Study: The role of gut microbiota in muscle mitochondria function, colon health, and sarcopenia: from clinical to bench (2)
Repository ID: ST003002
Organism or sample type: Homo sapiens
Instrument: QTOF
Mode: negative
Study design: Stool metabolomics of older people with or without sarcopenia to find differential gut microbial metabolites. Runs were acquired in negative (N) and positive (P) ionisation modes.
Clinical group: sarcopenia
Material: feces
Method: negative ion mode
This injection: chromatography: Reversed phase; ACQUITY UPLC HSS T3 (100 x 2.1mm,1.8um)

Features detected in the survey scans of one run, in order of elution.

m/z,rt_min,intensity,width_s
225.927,5.08,1.0e3,26
383.153,5.08,9.5e2,3
301.201,5.08,5.8e2,4
243.123,5.08,4.8e2,4
119.947,5.08,3.7e2,5
194.928,5.09,7.4e2,29
485.217,5.09,2.9e2,4
209.949,5.10,1.7e3,16
565.321,5.10,1.2e3,4
119.037,5.10,3.2e2,4
520.910,5.10,2.7e2,3
110.984,5.10,2.4e2,7
192.958,5.11,7.3e2,29
195.933,5.11,6.3e2,27
317.107,5.11,3.8e2,4
213.113,5.11,3.5e2,5
425.104,5.12,1.4e3,3
532.126,5.12,1.2e3,3
136.013,5.12,4.8e2,2
247.155,5.12,4.1e2,10
505.106,5.12,3.8e2,2
170.885,5.12,3.5e2,12
443.255,5.12,1.1e3,3
539.097,5.12,9.0e2,3
253.827,5.12,3.3e2,11
501.320,5.13,8.2e2,3
492.279,5.13,7.2e2,4
509.217,5.13,4.9e2,2
377.205,5.13,4.1e2,8
273.170,5.14,7.1e2,8
257.119,5.14,5.0e2,2
445.252,5.14,3.9e2,2
537.298,5.14,3.5e2,2
543.262,5.14,2.8e2,2
568.120,5.14,2.6e2,2
313.108,5.15,1.7e3,4
304.077,5.15,9.1e2,3
390.058,5.15,4.0e2,2
376.103,5.16,1.6e3,4
447.204,5.16,1.5e3,4
166.866,5.16,4.9e2,19
179.841,5.16,4.6e2,19
127.871,5.16,3.7e2,21
405.263,5.17,6.8e2,3
489.212,5.17,6.1e2,3
203.832,5.17,5.7e2,27
198.907,5.17,4.5e2,23
129.092,5.17,3.2e2,7
224.826,5.17,5.4e2,62
261.814,5.17,2.6e2,4
164.836,5.18,1.3e3,27
201.834,5.18,9.3e2,25
197.903,5.18,4.3e2,26
193.816,5.18,3.9e2,28
222.835,5.18,3.8e2,4
219.106,5.18,3.7e2,3
526.245,5.18,3.6e2,3
210.949,5.18,3.5e2,10
224.062,5.19,6.7e2,9
201.025,5.19,3.9e2,16
262.620,5.19,3.7e2,3
158.847,5.19,3.4e2,3
146.966,5.20,1.2e3,19
201.802,5.20,1.0e3,27
337.955,5.20,4.8e2,2
198.069,5.20,4.6e2,2
241.144,5.20,4.0e2,52
492.291,5.20,4.0e2,14
281.248,5.20,3.4e2,9
385.169,5.21,6.4e2,7
431.209,5.21,4.7e2,3
243.160,5.21,4.2e2,16
443.174,5.21,2.8e2,2
363.940,5.21,2.5e2,3
789.376,5.21,3.9e2,2
395.196,5.21,3.0e2,3
491.284,5.22,1.1e3,8
434.099,5.23,8.1e2,4
374.079,5.23,5.7e2,5
412.052,5.23,4.8e2,5
574.945,5.23,4.0e2,2
500.056,5.23,3.3e2,2
445.226,5.23,3.3e2,3
472.045,5.24,1.5e3,4
516.033,5.24,6.4e2,4
350.081,5.24,5.3e2,5
388.819,5.24,4.4e2,3
510.086,5.24,4.0e2,5
113.989,5.24,3.8e2,15
516.932,5.25,1.7e3,4
225.981,5.25,1.4e3,4
288.976,5.25,1.3e3,3
410.055,5.25,1.2e3,5
134.895,5.25,9.1e2,5
450.065,5.25,7.5e2,4
705.199,5.25,7.3e2,2
452.021,5.25,7.2e2,2
435.133,5.25,7.1e2,3
308.107,5.25,6.6e2,3
806.141,5.25,6.6e2,3
118.030,5.25,5.3e2,3
466.088,5.25,4.6e2,2
572.947,5.25,4.6e2,2
386.822,5.25,4.2e2,3
510.941,5.25,4.1e2,2
453.043,5.25,3.8e2,3
213.113,5.25,3.7e2,11
249.113,5.26,3.6e2,2
243.124,5.27,8.8e2,5
437.147,5.27,7.9e2,5
168.030,5.27,6.8e2,12
668.292,5.27,3.0e2,3
343.212,5.27,2.6e2,3
407.279,5.28,1.5e3,3
605.331,5.28,1.2e3,3
398.156,5.28,7.8e2,3
381.227,5.28,7.6e2,4
371.137,5.28,6.4e2,3
583.292,5.28,4.2e2,16
320.169,5.28,4.2e2,3
503.232,5.28,4.1e2,2
641.273,5.28,4.0e2,3
581.277,5.28,3.4e2,3
668.326,5.28,2.8e2,2
366.166,5.29,1.4e3,2
357.139,5.29,6.6e2,2
411.151,5.29,5.8e2,3
430.146,5.29,5.0e2,2
443.256,5.29,5.0e2,3
273.161,5.29,4.8e2,2
669.308,5.29,4.1e2,3
356.144,5.29,3.6e2,2
318.153,5.29,3.6e2,2
412.136,5.29,3.3e2,2
380.145,5.29,3.1e2,2
246.075,5.29,3.0e2,4
605.296,5.30,8.0e2,5
428.228,5.30,6.2e2,3
451.304,5.30,4.6e2,3
431.070,5.31,1.0e3,3
395.094,5.31,7.6e2,3
509.087,5.31,4.2e2,2
136.013,5.31,3.9e2,2
425.253,5.31,3.9e2,2
307.073,5.31,3.3e2,2
587.323,5.31,3.1e2,4
394.197,5.32,8.2e2,4
193.816,5.32,5.1e2,97
409.178,5.32,4.3e2,4
484.254,5.32,3.5e2,2
457.233,5.32,3.5e2,3
179.841,5.32,3.4e2,4
415.177,5.32,2.3e2,2
421.258,5.33,1.3e3,3
166.866,5.33,3.5e2,2
215.129,5.33,3.4e2,5
309.901,5.34,8.7e2,3
311.898,5.34,8.6e2,3
397.096,5.34,6.5e2,2
283.005,5.34,5.5e2,2
293.934,5.34,3.3e2,2
103.977,5.34,3.2e2,4
234.038,5.35,1.4e3,3
310.024,5.35,9.7e2,3
307.050,5.35,9.5e2,3
207.019,5.35,8.5e2,3
119.037,5.35,3.7e2,4
585.309,5.35,2.7e2,4
321.110,5.36,1.2e3,3
371.136,5.36,5.6e2,2
119.948,5.36,4.2e2,13
105.071,5.36,4.2e2,2
312.999,5.36,4.1e2,2
291.936,5.36,4.0e2,4
317.150,5.36,1.7e3,8
366.166,5.36,1.5e3,3
355.142,5.36,1.3e3,3
178.087,5.36,9.4e2,3
194.082,5.36,9.3e2,8
124.077,5.36,6.5e2,4
301.155,5.36,5.3e2,4
273.161,5.36,4.9e2,2
430.146,5.36,4.7e2,3
411.152,5.36,4.6e2,3
383.162,5.36,4.2e2,3
606.335,5.36,3.9e2,2
464.010,5.36,3.4e2,2
335.160,5.37,5.0e2,7
224.826,5.37,4.7e2,33
480.006,5.37,3.8e2,2
261.171,5.37,3.1e2,5
607.312,5.38,1.2e3,5
670.307,5.38,6.4e2,4
381.227,5.38,4.9e2,2
253.826,5.38,3.1e2,6
411.185,5.39,6.1e2,5
643.286,5.39,3.9e2,3
238.078,5.39,2.7e2,3
310.120,5.40,6.8e2,2
451.128,5.40,5.3e2,3
